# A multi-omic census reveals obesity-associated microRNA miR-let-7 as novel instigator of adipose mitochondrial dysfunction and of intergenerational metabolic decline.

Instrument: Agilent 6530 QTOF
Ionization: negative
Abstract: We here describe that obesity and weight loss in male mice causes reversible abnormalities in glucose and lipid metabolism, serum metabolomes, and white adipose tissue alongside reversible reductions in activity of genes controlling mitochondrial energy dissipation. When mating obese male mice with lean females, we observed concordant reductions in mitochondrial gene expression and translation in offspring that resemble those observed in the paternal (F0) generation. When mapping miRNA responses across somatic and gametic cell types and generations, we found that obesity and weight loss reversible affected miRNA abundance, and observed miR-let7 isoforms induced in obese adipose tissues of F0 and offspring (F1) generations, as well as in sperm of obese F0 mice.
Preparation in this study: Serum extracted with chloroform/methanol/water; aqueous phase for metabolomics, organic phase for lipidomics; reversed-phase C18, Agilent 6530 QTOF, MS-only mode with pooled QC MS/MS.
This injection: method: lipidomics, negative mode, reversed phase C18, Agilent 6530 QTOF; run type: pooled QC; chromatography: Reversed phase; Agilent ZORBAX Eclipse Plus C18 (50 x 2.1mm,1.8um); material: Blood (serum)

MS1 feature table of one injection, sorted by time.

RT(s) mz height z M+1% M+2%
631 485.013 2.2e3 - - -
631 159.113 1.3e3 - - -
631 365.033 2.1e3 - - -
631 499.037 1.6e3 - - -
631 827.002 1.2e3 - - -
632 301.012 1.6e3 - - -
632 282.978 1.5e3 - - -
632 238.998 1.2e3 - - -
632 227.204 1.2e3 - - -
632 554.013 1.2e3 - - -
632 745.014 1.2e3 - - -
632 839.025 1.1e3 - - -
632 179.061 1.5e3 - - -
632 240.102 1.4e3 - - -
633 421.157 1.8e3 - - -
633 142.120 1.3e3 - - -
634 288.015 2.1e3 - - -
634 375.182 1.3e3 - - -
634 146.972 1.1e3 - - -
634 381.233 1.2e3 - - -
634 159.119 1.1e3 - - -
635 134.049 1.4e3 - - -
635 156.029 1.1e3 - - -
636 776.615 2.3e3 - - -
636 219.009 1.7e3 - - -
636 663.017 1.2e3 - - -
637 471.031 1.5e3 - - -
637 311.168 1.2e3 - - -
637 299.146 1.4e3 - - -
637 745.022 1.3e3 - - -
638 629.018 1.1e3 - - -
638 209.008 2.5e3 - - -
638 277.185 2.0e3 - - -
638 469.205 1.4e3 - - -
638 581.028 1.3e3 - - -
638 777.614 1.1e3 - - -
639 101.003 2.4e3 - - -
639 203.030 1.6e3 - - -
639 822.793 1.3e3 - - -
639 827.000 1.1e3 - - -
639 225.996 1.2e3 - - -
639 363.251 1.1e3 - - -
640 560.994 1.7e3 - - -
640 687.006 1.5e3 - - -
640 949.005 1.2e3 - - -
640 635.020 1.1e3 - - -
640 920.866 1.8e3 1 65 -
640 523.004 1.8e3 - - -
641 240.101 1.5e3 - - -
641 529.026 1.3e3 - - -
642 449.004 2.0e3 - - -
642 203.032 1.6e3 - - -
642 504.134 1.2e3 - - -
643 499.032 1.7e3 - - -
643 130.947 1.6e3 - - -
643 465.017 1.3e3 - - -
643 155.004 2.5e3 - - -
643 307.033 1.6e3 - - -
643 366.999 1.2e3 - - -
643 464.139 1.1e3 - - -
643 381.232 1.1e3 - - -
644 337.231 1.2e3 - - -
644 192.962 1.2e3 - - -
645 422.133 3.3e3 - - -
645 240.982 1.6e3 - - -
645 622.005 1.2e3 - - -
645 551.219 1.2e3 - - -
645 301.012 1.5e3 - - -
645 859.011 1.3e3 - - -
645 487.311 1.3e3 - - -
645 814.992 1.1e3 - - -
646 403.121 1.3e3 - - -
646 397.229 1.1e3 - - -
646 499.171 1.1e3 - - -
646 553.029 1.3e3 - - -
647 529.019 1.4e3 - - -
647 401.139 1.3e3 - - -
647 511.018 1.3e3 - - -
648 772.998 1.5e3 - - -
648 581.031 1.3e3 - - -
648 827.003 1.2e3 - - -
648 389.031 1.8e3 - - -
648 146.975 1.2e3 - - -
649 499.039 1.7e3 - - -
649 269.245 1.4e3 - - -
649 308.002 1.2e3 - - -
649 635.036 1.2e3 - - -
649 766.989 1.1e3 - - -
649 181.071 1.2e3 - - -
649 203.106 1.1e3 - - -
650 299.147 1.4e3 - - -
650 401.137 1.3e3 - - -
650 711.019 1.1e3 - - -
650 288.020 2.3e3 - - -
650 471.034 1.4e3 - - -
651 423.139 1.6e3 - - -
651 303.004 1.4e3 - - -
651 130.950 1.2e3 - - -
651 636.013 1.2e3 - - -
651 383.015 1.2e3 - - -
652 335.039 2.0e3 - - -
652 337.227 1.4e3 - - -
652 909.011 1.1e3 - - -
652 359.000 2.2e3 - - -
652 198.978 1.7e3 - - -
652 340.127 1.6e3 - - -
652 934.881 1.2e3 - - -
652 182.992 1.2e3 - - -
652 169.064 1.2e3 - - -
653 233.033 1.3e3 - - -
653 560.989 1.2e3 - - -
653 217.126 2.6e3 - - -
653 635.027 1.3e3 - - -
653 381.227 1.3e3 - - -
653 142.119 1.2e3 - - -
654 489.285 1.1e3 - - -
654 611.018 1.2e3 - - -
654 227.203 1.2e3 - - -
655 520.912 1.4e3 - - -
656 253.035 2.2e3 - - -
656 179.059 1.7e3 - - -
656 240.981 1.5e3 - - -
656 511.019 1.5e3 - - -
656 225.024 1.5e3 - - -
656 827.010 1.3e3 - - -
656 212.098 1.3e3 - - -
657 478.991 1.6e3 - - -
657 397.226 1.5e3 - - -
657 337.235 1.3e3 - - -
657 663.029 1.2e3 - - -
657 725.002 1.4e3 - - -
658 949.004 1.5e3 - - -
658 101.001 2.3e3 - - -
658 421.158 2.1e3 - - -
658 221.001 1.7e3 - - -
658 958.972 1.3e3 - - -
658 769.007 1.1e3 - - -
659 447.026 2.4e3 - - -
659 159.080 2.3e3 - - -
659 139.011 1.2e3 - - -
659 527.451 1.6e3 - - -
659 203.031 1.6e3 - - -
660 219.010 1.5e3 - - -
660 551.219 1.3e3 - - -
660 383.012 1.3e3 - - -
660 155.009 2.4e3 - - -
660 483.141 1.3e3 - - -
661 161.047 1.1e3 - - -
661 379.087 1.1e3 - - -
661 225.025 1.8e3 - - -
661 299.146 1.5e3 - - -
661 489.293 1.2e3 - - -
661 269.244 1.1e3 - - -
662 554.013 1.4e3 - - -
662 745.018 1.2e3 - - -
662 146.974 1.1e3 - - -
662 321.002 3.0e3 - - -
662 605.004 1.9e3 - - -
662 948.904 1.3e3 1 74 -
662 226.983 1.1e3 - - -
663 449.011 2.1e3 - - -
663 520.968 2.0e3 - - -
663 529.022 1.2e3 - - -
663 611.011 1.1e3 - - -
663 373.204 1.1e3 - - -
663 139.008 1.3e3 - - -
663 489.285 1.2e3 - - -
664 159.080 2.4e3 - - -
664 225.999 1.3e3 - - -
664 463.185 1.1e3 - - -
664 423.137 1.6e3 - - -
664 553.029 1.5e3 - - -
664 382.131 1.1e3 - - -
665 687.001 1.4e3 - - -
665 367.011 1.2e3 - - -
665 155.004 3.1e3 - - -
665 282.978 1.5e3 - - -
665 859.017 1.1e3 - - -
666 482.153 1.6e3 - - -
666 469.206 1.6e3 - - -
666 352.220 1.4e3 - - -
666 504.132 1.1e3 - - -
666 538.026 1.1e3 - - -
666 487.307 1.4e3 - - -
666 401.134 1.2e3 - - -
666 234.978 1.2e3 - - -
667 219.010 1.3e3 - - -
667 159.076 2.4e3 - - -
667 449.005 2.0e3 - - -
667 294.183 1.4e3 - - -
667 382.138 1.2e3 - - -
667 308.002 1.1e3 - - -
668 288.021 2.7e3 1 24 -
668 284.990 1.2e3 - - -
668 203.034 2.1e3 - - -
668 297.086 1.8e3 - - -
668 381.230 1.4e3 - - -
668 482.158 1.3e3 - - -
668 717.031 1.1e3 - - -
669 311.172 3.0e3 - - -
669 197.054 2.5e3 - - -
669 319.233 2.4e3 - - -
669 441.254 1.4e3 - - -
669 489.285 1.4e3 - - -
669 202.037 1.4e3 - - -
669 859.005 1.2e3 - - -
669 446.205 2.5e3 - - -
669 531.006 1.9e3 - - -
669 198.977 1.9e3 - - -
669 284.270 1.6e3 - - -
669 378.104 1.3e3 - - -
669 382.133 1.1e3 - - -
670 423.141 1.7e3 - - -
670 138.024 1.2e3 - - -
670 551.215 1.2e3 - - -
670 341.113 2.4e3 - - -
670 421.160 2.4e3 - - -
670 134.050 1.8e3 - - -
670 397.230 1.5e3 - - -
670 529.022 1.4e3 - - -
671 363.253 1.7e3 - - -
671 299.148 1.5e3 - - -
671 233.034 1.3e3 - - -
671 365.266 1.2e3 - - -
671 241.095 1.2e3 - - -
671 161.048 1.2e3 - - -
671 376.104 2.4e3 - - -
671 337.234 2.4e3 - - -
671 367.360 1.6e3 - - -
671 403.121 1.6e3 - - -
671 581.034 1.5e3 - - -
671 219.008 1.5e3 - - -
671 909.004 1.1e3 - - -
672 339.203 1.6e3 - - -
672 212.101 1.3e3 - - -
672 142.120 1.3e3 - - -
672 239.002 1.3e3 - - -
672 467.307 2.2e3 - - -
672 441.001 2.0e3 - - -
672 240.982 1.9e3 - - -
672 478.992 1.7e3 - - -
672 269.249 1.6e3 - - -
672 297.248 1.2e3 - - -
673 274.966 1.2e3 - - -
673 155.004 2.9e3 - - -
673 387.206 2.5e3 - - -
673 282.255 2.5e3 - - -
673 225.027 2.0e3 - - -
673 297.087 1.7e3 - - -
673 859.011 1.3e3 - - -
673 581.397 1.3e3 - - -
673 226.002 1.1e3 - - -
673 930.984 1.1e3 - - -
674 309.177 3.3e3 - - -
674 353.207 2.5e3 - - -
674 520.957 1.8e3 - - -
674 422.998 1.3e3 - - -
674 636.014 1.1e3 - - -
674 325.187 2.6e3 - - -
674 792.861 1.3e3 - - -
674 711.016 1.2e3 - - -
674 656.886 1.1e3 - - -
674 378.099 1.1e3 - - -
675 693.006 1.2e3 - - -
675 367.359 1.5e3 - - -
675 181.073 1.3e3 - - -
675 359.188 1.3e3 - - -
676 383.178 2.1e3 - - -
676 299.147 1.7e3 - - -
676 352.216 1.6e3 - - -
676 301.011 1.6e3 - - -
676 529.023 1.4e3 - - -
676 449.008 2.1e3 - - -
676 227.204 1.9e3 - - -
676 282.976 1.6e3 - - -
676 241.220 1.5e3 - - -
676 225.999 1.4e3 - - -
676 717.021 1.1e3 - - -
676 271.089 1.1e3 - - -
677 441.256 1.5e3 - - -
677 269.248 1.5e3 - - -
677 865.022 1.5e3 - - -
677 529.035 1.4e3 - - -
677 303.004 1.3e3 - - -
677 379.106 1.2e3 - - -
677 192.961 1.2e3 - - -
677 139.009 1.3e3 - - -
677 181.070 1.3e3 - - -
677 732.993 1.2e3 - - -
677 373.205 1.1e3 - - -
678 337.233 2.2e3 - - -
678 611.018 1.4e3 - - -
678 397.232 1.3e3 - - -
678 301.008 1.2e3 - - -
678 297.152 1.2e3 - - -
678 121.034 2.7e3 - - -
678 202.035 1.3e3 - - -
678 474.404 1.2e3 - - -
678 378.104 1.2e3 - - -
679 182.992 1.1e3 - - -
679 769.004 1.1e3 - - -
679 529.013 1.4e3 - - -
680 622.001 1.4e3 - - -
680 611.012 1.3e3 - - -
680 381.233 1.2e3 - - -
680 171.096 1.1e3 - - -
680 292.204 1.1e3 - - -
680 657.019 1.1e3 - - -
680 505.002 2.3e3 - - -
680 340.127 1.6e3 - - -
680 423.145 1.5e3 - - -
680 219.011 1.3e3 - - -
680 948.982 1.2e3 - - -
680 612.314 1.1e3 - - -
681 101.000 2.1e3 - - -
682 531.007 2.0e3 - - -
682 169.066 1.1e3 - - -
682 629.018 1.3e3 - - -
682 382.135 1.2e3 - - -
682 212.102 1.2e3 - - -
684 282.978 1.5e3 - - -
684 440.996 1.5e3 - - -
684 663.028 1.4e3 - - -
684 285.027 1.1e3 - - -
684 397.228 1.4e3 - - -
685 130.948 1.4e3 - - -
685 551.216 1.3e3 - - -
685 447.026 2.8e3 - - -
685 181.073 1.3e3 - - -
686 441.005 1.8e3 - - -
686 374.997 2.5e3 - - -
686 308.004 1.5e3 - - -
686 949.004 1.4e3 - - -
687 383.176 2.1e3 - - -
687 529.017 1.7e3 - - -
687 233.033 1.4e3 - - -
687 202.031 1.4e3 - - -
687 745.012 1.2e3 - - -
687 827.020 1.1e3 - - -
687 339.199 1.3e3 - - -
687 271.086 1.3e3 - - -
687 239.002 1.2e3 - - -
688 423.143 1.4e3 - - -
688 219.007 1.4e3 - - -
688 611.015 1.2e3 - - -
688 212.102 1.1e3 - - -
688 297.086 1.8e3 - - -
688 814.992 1.2e3 - - -
689 375.181 1.7e3 - - -
689 340.127 1.3e3 - - -
689 745.024 1.3e3 - - -
689 383.015 1.3e3 - - -
689 363.141 1.2e3 - - -
690 203.031 1.7e3 - - -
690 151.002 1.3e3 - - -
690 895.008 1.1e3 - - -
690 182.995 1.1e3 - - -
691 101.021 1.8e3 - - -
691 155.008 2.8e3 - - -
691 958.972 1.3e3 - - -
691 297.153 1.1e3 - - -
692 352.215 1.8e3 - - -
692 146.973 1.3e3 - - -
692 663.033 1.3e3 - - -
692 128.037 1.1e3 - - -
692 101.001 2.1e3 - - -
692 839.025 1.5e3 - - -
692 403.122 1.3e3 - - -
692 192.961 1.1e3 - - -
693 179.061 1.7e3 - - -
693 226.001 1.4e3 - - -
693 848.984 1.3e3 - - -
693 225.028 1.9e3 - - -
693 301.013 1.6e3 - - -
693 356.967 1.5e3 - - -
693 240.984 1.5e3 - - -
693 284.271 1.3e3 - - -
693 102.936 1.2e3 - - -
693 396.989 1.1e3 - - -
694 221.003 1.9e3 - - -
694 523.004 1.6e3 - - -
694 465.018 1.6e3 - - -
694 381.231 1.4e3 - - -
694 489.286 1.3e3 - - -
694 297.247 1.1e3 - - -
694 941.007 1.1e3 - - -
694 202.036 1.2e3 - - -
695 400.146 2.5e3 - - -
695 217.121 2.3e3 - - -
695 134.049 1.6e3 - - -
695 693.009 1.4e3 - - -
695 212.104 1.1e3 - - -
695 717.031 1.3e3 - - -
695 855.004 1.3e3 - - -
695 401.139 1.2e3 - - -
695 261.140 1.1e3 - - -
696 203.035 1.6e3 - - -
696 241.218 1.3e3 - - -
696 171.100 1.3e3 - - -
696 793.004 1.2e3 - - -
